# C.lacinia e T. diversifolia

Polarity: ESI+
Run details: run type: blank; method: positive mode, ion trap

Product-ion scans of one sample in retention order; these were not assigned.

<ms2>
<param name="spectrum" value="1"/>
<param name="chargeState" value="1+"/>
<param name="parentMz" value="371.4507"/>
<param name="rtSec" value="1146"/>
<MZ>147.161 259.246 241.237 355.173 147.902 354.303</MZ>
<h>100 76 37 7 5 5</h>
</ms2>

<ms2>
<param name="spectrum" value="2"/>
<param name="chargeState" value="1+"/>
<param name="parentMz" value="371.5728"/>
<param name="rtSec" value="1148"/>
<MZ>147.163 241.246 259.271 269.217 355.045 240.868 326.274</MZ>
<h>100 55 47 13 8 7 5</h>
</ms2>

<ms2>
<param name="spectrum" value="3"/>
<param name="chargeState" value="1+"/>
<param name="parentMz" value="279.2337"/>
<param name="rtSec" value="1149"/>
<MZ>219.101 149.134 205.136 201.180 233.256</MZ>
<h>100 58 35 11 5</h>
</ms2>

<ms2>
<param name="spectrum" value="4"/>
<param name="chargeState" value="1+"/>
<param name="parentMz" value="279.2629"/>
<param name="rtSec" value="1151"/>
<MZ>219.175 149.138 205.147 201.232 243.190 215.202 261.286 223.054</MZ>
<h>100 53 30 13 7 7 5 5</h>
</ms2>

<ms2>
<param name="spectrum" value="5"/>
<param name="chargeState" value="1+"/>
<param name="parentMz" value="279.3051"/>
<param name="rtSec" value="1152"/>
<MZ>219.144 149.120 205.176 201.163 204.215</MZ>
<h>100 37 19 15 5</h>
</ms2>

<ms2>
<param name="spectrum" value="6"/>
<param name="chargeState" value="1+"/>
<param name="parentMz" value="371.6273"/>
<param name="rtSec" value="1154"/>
<MZ>129.172 147.185 259.239 241.229 355.160 301.119 342.929 240.883</MZ>
<h>100 57 21 12 7 5 4 4</h>
</ms2>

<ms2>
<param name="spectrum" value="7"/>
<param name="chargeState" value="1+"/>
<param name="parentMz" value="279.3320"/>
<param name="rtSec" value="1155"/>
<MZ>219.131 149.149 205.113 261.185 201.242 238.023 159.068 243.195</MZ>
<h>100 75 31 20 10 6 5 4</h>
</ms2>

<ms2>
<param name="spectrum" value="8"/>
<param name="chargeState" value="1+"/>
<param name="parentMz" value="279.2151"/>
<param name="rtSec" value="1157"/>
<MZ>219.088 149.111 205.143 261.254 201.098 243.274 204.761 233.098 215.211 263.211</MZ>
<h>100 83 26 24 19 6 6 6 5 5</h>
</ms2>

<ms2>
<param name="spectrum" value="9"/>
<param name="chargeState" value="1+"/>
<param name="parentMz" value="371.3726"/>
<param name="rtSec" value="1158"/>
<MZ>147.151 259.270 241.238 355.117 354.367 149.087 221.086 311.275</MZ>
<h>100 76 20 10 8 8 4 4</h>
</ms2>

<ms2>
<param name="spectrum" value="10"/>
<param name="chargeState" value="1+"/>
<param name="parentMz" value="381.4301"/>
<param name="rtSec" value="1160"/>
<MZ>243.176 261.225 215.187 197.139 225.125 187.156 181.178 275.174 293.171 145.175 199.191 203.181 201.201 363.217 247.225 173.219 169.158 233.190 279.162 163.206 205.202 184.155 171.164 161.198 346.086 229.201 147.085 231.144</MZ>
<h>100 80 53 49 39 28 27 22 21 18 16 16 15 13 13 13 12 12 9 8 8 8 7 6 6 6 5 5</h>
</ms2>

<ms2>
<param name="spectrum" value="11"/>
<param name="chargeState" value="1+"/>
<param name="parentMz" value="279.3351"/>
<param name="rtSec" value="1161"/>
<MZ>219.102 149.122 205.135 201.149 187.103</MZ>
<h>100 37 32 9 4</h>
</ms2>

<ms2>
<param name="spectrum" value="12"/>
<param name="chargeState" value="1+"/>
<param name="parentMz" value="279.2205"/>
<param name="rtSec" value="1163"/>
<MZ>219.143 149.136 205.107 201.123 250.117</MZ>
<h>100 45 34 19 5</h>
</ms2>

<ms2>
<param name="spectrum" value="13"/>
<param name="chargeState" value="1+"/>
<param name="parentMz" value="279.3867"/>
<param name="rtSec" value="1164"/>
<MZ>219.120 149.096 205.155 201.103 261.204 225.149 251.117</MZ>
<h>100 98 81 11 11 5 4</h>
</ms2>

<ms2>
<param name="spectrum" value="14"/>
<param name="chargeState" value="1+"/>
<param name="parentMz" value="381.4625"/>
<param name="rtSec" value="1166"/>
<MZ>261.187 243.215 215.209 197.206 275.133 181.194 225.225 279.176 293.214 179.169 173.189 199.177 169.212 145.145 205.151 233.181 335.849 161.164 351.805 187.113 201.172 149.118 247.234 143.159 147.155</MZ>
<h>100 74 46 37 27 25 24 19 14 13 10 10 9 8 7 7 6 6 6 5 5 5 5 5 5</h>
</ms2>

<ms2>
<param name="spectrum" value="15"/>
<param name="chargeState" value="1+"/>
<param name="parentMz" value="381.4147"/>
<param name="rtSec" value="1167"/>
<MZ>243.203 261.218 215.213 293.165 181.229 275.206 225.151 201.180 179.159 197.109 171.141 363.368 169.178 363.159 161.086 233.282 187.220 155.135 147.160 221.224 163.126 265.226 239.168 199.169 228.002 247.147 207.054</MZ>
<h>100 84 60 29 28 28 24 21 20 16 13 12 12 11 10 10 10 9 9 8 8 8 7 6 5 4 4</h>
</ms2>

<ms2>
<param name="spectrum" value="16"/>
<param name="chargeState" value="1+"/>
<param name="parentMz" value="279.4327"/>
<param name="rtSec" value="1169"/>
<MZ>219.125 149.102 205.104 201.123</MZ>
<h>100 63 31 21</h>
</ms2>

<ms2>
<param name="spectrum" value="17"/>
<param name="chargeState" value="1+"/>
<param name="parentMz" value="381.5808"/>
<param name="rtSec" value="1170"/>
<MZ>243.192 261.166 275.232 215.200 225.177 181.160 187.219 197.160 199.192 201.161 233.109 247.246 279.143 179.154 244.143 257.245 173.194 205.243 363.221 293.186 157.180 171.131 165.102</MZ>
<h>100 48 32 30 23 22 19 17 15 14 14 12 8 7 7 7 6 6 6 6 6 5 4</h>
</ms2>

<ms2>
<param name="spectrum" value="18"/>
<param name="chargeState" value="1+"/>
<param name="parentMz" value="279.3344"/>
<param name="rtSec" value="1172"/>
<MZ>219.147 149.121 205.123 201.046 261.194 204.835</MZ>
<h>100 54 32 15 8 6</h>
</ms2>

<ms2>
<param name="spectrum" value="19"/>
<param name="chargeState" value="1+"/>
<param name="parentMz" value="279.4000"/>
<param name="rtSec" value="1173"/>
<MZ>219.112 149.094 205.130 201.083 215.242</MZ>
<h>100 53 19 16 5</h>
</ms2>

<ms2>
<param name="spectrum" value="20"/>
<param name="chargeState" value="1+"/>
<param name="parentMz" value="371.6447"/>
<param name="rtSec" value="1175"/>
<MZ>147.161 259.211 241.173 355.161 223.117 315.211 356.210</MZ>
<h>100 61 30 15 7 6 5</h>
</ms2>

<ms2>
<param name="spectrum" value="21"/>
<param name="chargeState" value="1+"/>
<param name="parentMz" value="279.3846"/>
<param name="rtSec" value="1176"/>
<MZ>219.101 149.145 205.129 201.100 261.221 215.148</MZ>
<h>100 40 13 13 5 4</h>
</ms2>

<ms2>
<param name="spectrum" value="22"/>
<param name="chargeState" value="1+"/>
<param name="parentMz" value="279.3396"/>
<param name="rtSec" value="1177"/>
<MZ>219.122 149.143 205.167 201.090 243.180</MZ>
<h>100 74 28 13 5</h>
</ms2>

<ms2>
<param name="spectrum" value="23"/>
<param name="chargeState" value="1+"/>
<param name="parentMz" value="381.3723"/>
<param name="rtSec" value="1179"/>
<MZ>243.169 215.176 261.184 181.183 275.181 197.151 225.118 187.223 201.172 199.183 219.111 163.210 169.162 173.208 217.143 293.242 135.115 279.114 221.148 184.110 363.186 247.282 331.295 247.033 207.090 179.013 231.211 229.223</MZ>
<h>100 64 53 31 30 28 21 21 19 13 13 12 10 9 8 7 7 6 6 6 5 5 5 5 5 4 4 4</h>
</ms2>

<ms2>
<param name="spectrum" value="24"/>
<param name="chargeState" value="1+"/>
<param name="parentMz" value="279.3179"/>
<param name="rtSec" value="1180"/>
<MZ>219.127 149.114 205.180 201.104 261.188 221.106 215.171</MZ>
<h>100 42 23 16 7 6 4</h>
</ms2>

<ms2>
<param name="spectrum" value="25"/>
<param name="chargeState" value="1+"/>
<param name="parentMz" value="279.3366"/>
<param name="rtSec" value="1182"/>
<MZ>219.126 149.134 201.017 205.086 201.258 261.135</MZ>
<h>100 38 19 16 4 4</h>
</ms2>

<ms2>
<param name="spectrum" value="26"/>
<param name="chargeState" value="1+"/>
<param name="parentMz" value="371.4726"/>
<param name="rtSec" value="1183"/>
<MZ>129.171 147.167 259.251 241.286 355.216 353.244</MZ>
<h>100 55 50 16 12 5</h>
</ms2>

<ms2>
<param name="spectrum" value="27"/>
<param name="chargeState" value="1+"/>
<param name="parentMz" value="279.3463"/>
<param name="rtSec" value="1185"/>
<MZ>219.151 149.097 201.076 205.139 204.863 243.208 166.998 173.211</MZ>
<h>100 63 33 23 11 8 5 5</h>
</ms2>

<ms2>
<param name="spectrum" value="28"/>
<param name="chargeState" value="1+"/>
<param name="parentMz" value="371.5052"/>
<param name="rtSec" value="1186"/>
<MZ>129.158 147.148 259.215 355.119 240.996 354.324</MZ>
<h>100 70 37 9 5 5</h>
</ms2>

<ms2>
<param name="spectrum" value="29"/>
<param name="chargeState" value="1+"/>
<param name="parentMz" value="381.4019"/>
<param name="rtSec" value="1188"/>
<MZ>243.185 261.180 215.175 197.152 275.178 225.193 201.142 199.153 181.172 187.182 279.170 293.247 363.286 183.099 173.200 145.108 147.149 149.192 217.116 247.231 364.305 205.189 151.179 161.202 171.150 233.237 257.184 129.135</MZ>
<h>100 78 77 45 33 25 21 21 17 16 14 13 12 11 9 9 9 9 9 8 8 8 7 7 7 7 7 6</h>
</ms2>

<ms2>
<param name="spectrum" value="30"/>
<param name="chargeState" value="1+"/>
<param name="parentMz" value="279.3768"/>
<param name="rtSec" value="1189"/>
<MZ>219.152 149.112 205.067 201.153 261.198 131.149 215.211 204.762 237.117</MZ>
<h>100 52 24 14 11 6 5 5 4</h>
</ms2>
